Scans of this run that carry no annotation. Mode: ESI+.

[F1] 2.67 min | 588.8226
strong (>30%): 345.1929 373.1886 374.1913 472.2559
medium (5-30%): 70.0663 72.0824 116.0711 129.1042 136.0746 155.0834 156.0797 171.0733 173.0914 177.0552 186.1248 204.1356 223.0708 226.1157 228.1409 241.0828 244.1662 256.1655 284.1607 299.1416 300.1483 302.1521 322.1371 346.1998 355.1814 356.1660 425.2391 473.2592 553.8048 568.3018
weak (<5%): 120.0828 588.8227

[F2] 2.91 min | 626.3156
strong (>30%): 623.0306
medium (5-30%): 541.0073 622.0267 624.0330

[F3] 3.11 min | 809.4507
strong (>30%): 283.1779 311.1711 329.1818 526.2617 639.3433 809.4503
medium (5-30%): 115.0871 147.0791 155.0814 173.0948 181.1029 189.0869 204.0940 212.1021 213.1068 229.1263 312.1774 315.1682 330.1847 372.1852 380.1964 382.2079 383.2069 386.2019 418.1565 428.2494 443.2313 453.2829 481.2711 527.2681 584.3089 606.1754 622.0285 625.3337 640.3431 641.3589

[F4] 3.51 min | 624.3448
strong (>30%): 622.0288
medium (5-30%): 540.0068

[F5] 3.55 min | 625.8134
strong (>30%): 622.0281 623.0319
medium (5-30%): 477.9901 540.0076 541.0102 624.0359
weak (<5%): 558.0155

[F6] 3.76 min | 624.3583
strong (>30%): 622.0288
medium (5-30%): 540.0068
weak (<5%): 477.9910

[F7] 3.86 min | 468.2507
strong (>30%): 344.1755
medium (5-30%): 156.0794 207.0330 285.1638 301.0062 343.1667 345.1769 346.1772 465.2505 468.2509

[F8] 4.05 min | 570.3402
strong (>30%): 184.0731
medium (5-30%): 104.1083 177.1135 452.2349 534.3191 552.3348 553.3304 570.3397
weak (<5%): 412.2072

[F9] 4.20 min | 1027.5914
strong (>30%): 329.1820
medium (5-30%): 155.0815 157.0954 173.0953 175.1107 189.0860 226.1555 254.1535 311.1739 330.1858 353.2211 382.2469 410.2436 428.2558 481.2747 509.3099 637.3902 708.3992 709.4085 735.4430 837.4798 1017.6115
weak (<5%): 72.0837 481.3221 510.3079 637.3510 762.4497 813.4808 838.4815

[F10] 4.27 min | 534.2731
strong (>30%): 411.2208 429.2319 447.2407 448.2472 465.2516 483.2625 483.3580
medium (5-30%): 129.1012 130.0866 147.1145 170.0956 241.1282 319.2436 337.2521 393.2174 429.1588 430.2388 449.2580 466.2534 467.2545 481.2498 484.2610 493.2482 494.2554 501.3672 511.2572 512.2585 519.3798 520.3932
weak (<5%): 133.1008 199.1511 209.1336 295.2069 465.1972 485.3592 501.2722

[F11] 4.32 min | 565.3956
strong (>30%): 565.3956
weak (<5%): 115.0836 158.0912 175.1233 184.0721 494.3358 495.3472 547.3943

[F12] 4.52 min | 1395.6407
strong (>30%): 229.0716 289.0921
medium (5-30%): 127.0391 163.0596 169.0497 187.0603 211.0603 230.0738 290.0958 421.3435 439.3573 457.3674
weak (<5%): 109.0283 145.0491 440.3606 458.3752

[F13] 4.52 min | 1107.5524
strong (>30%): 421.3464 439.3554 440.3586 457.3707
medium (5-30%): 127.0385 127.0867 135.1170 141.0155 145.0492 159.0325 163.0600 177.0375 215.1765 233.1862 291.0741 339.0942 381.3151 382.3210 409.3516 422.3467 441.3715 458.3737 542.2422 553.3777 571.3959 589.4089 597.3772 598.3886 615.3896 633.3979
weak (<5%): 263.2062 309.0848 318.1457 403.3329 579.3952 605.2776

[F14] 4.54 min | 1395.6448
strong (>30%): 229.0718 289.0921
medium (5-30%): 103.0396 127.0392 163.0605 169.0502 187.0607 211.0602 290.0952 421.3504 439.3574 457.3678 458.3745
weak (<5%): 230.0742 440.3624

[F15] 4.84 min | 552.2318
strong (>30%): 395.2271 411.2203 413.2384 431.2475 493.1932 511.2020
medium (5-30%): 104.1101 147.1180 184.0722 201.1662 221.1582 229.1965 349.1666 393.2067 394.2127 396.2278 397.2807 412.2190 414.2397 429.2303 430.2269 432.2494 435.2465 491.1797 494.1944 495.1997 509.1895 510.1957 512.2046 527.1962
weak (<5%): 409.2200 465.2581 496.1878

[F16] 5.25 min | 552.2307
strong (>30%): 395.2269 413.2382 431.2491 493.1935 511.2045 512.2093 529.2136
medium (5-30%): 357.2802 396.2291 414.2417 432.2487 449.2595 494.1972 495.1988 513.2007 530.2194 531.2142 547.2225
weak (<5%): 397.2279 415.2371 548.2327

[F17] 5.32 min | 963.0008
strong (>30%): 507.1303
medium (5-30%): 173.0967

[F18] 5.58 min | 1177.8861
strong (>30%): 357.2794
medium (5-30%): 339.2692 358.2828 375.2897 376.2935

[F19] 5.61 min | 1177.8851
strong (>30%): 357.2795
medium (5-30%): 339.2693 358.2828 375.2895 376.2938
weak (<5%): 359.2856

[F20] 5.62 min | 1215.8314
strong (>30%): 823.5408 824.5438
medium (5-30%): 805.5329 825.5456 841.5505 842.5536 1215.8298

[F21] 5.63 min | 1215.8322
strong (>30%): 821.5238 823.5403 824.5429
medium (5-30%): 805.5272 822.5261 825.5453 841.5533

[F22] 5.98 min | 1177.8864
strong (>30%): 357.2798
medium (5-30%): 339.2692 358.2831 375.2901 376.2935 785.5928 786.5961

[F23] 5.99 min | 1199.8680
strong (>30%): 415.2829
medium (5-30%): 416.2862 433.2934 807.5751 808.5786

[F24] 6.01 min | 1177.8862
strong (>30%): 357.2797
medium (5-30%): 339.2690 358.2830 375.2901 785.5926 786.5956
weak (<5%): 376.2936

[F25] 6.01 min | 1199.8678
strong (>30%): 415.2827
medium (5-30%): 413.2667 416.2860 433.2933 807.5737 808.5783
weak (<5%): 417.2898

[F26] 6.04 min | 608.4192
strong (>30%): 357.2796 358.2835 431.2476 449.2583
medium (5-30%): 247.1689 321.2581 413.2333 429.2315 432.2521 447.2429 448.2408 450.2590 467.2690
weak (<5%): 175.1471 195.1370 339.2669 359.2828 402.2585 411.2627 430.2387 468.2683

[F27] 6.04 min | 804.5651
strong (>30%): 357.2790 413.2665 415.2820
medium (5-30%): 358.2820 414.2704 416.2856 433.2926
weak (<5%): 608.4165

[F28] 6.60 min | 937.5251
strong (>30%): 109.0294 169.0497 331.1028
medium (5-30%): 127.0421 211.0627 271.0826 457.3612
weak (<5%): 97.0282

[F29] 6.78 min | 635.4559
strong (>30%): 337.2050 355.2150
medium (5-30%): 243.0915 338.2100 339.1917 356.2205 373.2229 635.4563
weak (<5%): 319.1956

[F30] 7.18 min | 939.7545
strong (>30%): 639.4869 640.4908
medium (5-30%): 339.2208 345.2390 357.2324 358.2363 375.2408 641.4908

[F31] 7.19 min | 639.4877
strong (>30%): 339.2221 357.2323 375.2420
medium (5-30%): 321.2102 340.2241 358.2349 376.2482 639.4877

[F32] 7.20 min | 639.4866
strong (>30%): 339.2217 357.2323 375.2417
medium (5-30%): 321.2120 340.2248 358.2376 376.2444 639.4868
weak (<5%): 322.2124 373.2263 377.2439

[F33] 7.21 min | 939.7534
strong (>30%): 357.2302 639.4847 640.4901
medium (5-30%): 323.2542 339.2221 340.2265 345.2396 375.2424 376.2466 641.4931
weak (<5%): 637.4954 642.4896

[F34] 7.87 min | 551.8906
strong (>30%): 313.2007 509.2722

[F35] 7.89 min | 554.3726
strong (>30%): 554.3743
medium (5-30%): 505.3354 551.6373
weak (<5%): 353.2674 447.2900

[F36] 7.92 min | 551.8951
strong (>30%): 115.0746 175.1342 353.2692 509.2768

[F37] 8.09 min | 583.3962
strong (>30%): 583.3901
medium (5-30%): 389.2514 505.3336 558.0179
weak (<5%): 283.2692

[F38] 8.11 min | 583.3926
strong (>30%): 583.3929
medium (5-30%): 447.2832
weak (<5%): 115.0755 117.0916 505.3347 558.0229 563.3747

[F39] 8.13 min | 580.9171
strong (>30%): 117.0902 390.2526 505.3345 563.3827

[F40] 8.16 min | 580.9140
strong (>30%): 233.1770

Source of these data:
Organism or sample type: Acinonyx jubatus
Instrument: maXis
Material: feces
Treatment: beef-only diet
Method: C18 UHPLC, maXis Q-TOF, positive mode
Extract: 50% methanol
Dataset: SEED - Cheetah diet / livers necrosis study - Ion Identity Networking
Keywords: cheetah, liver, diet, food, fecal
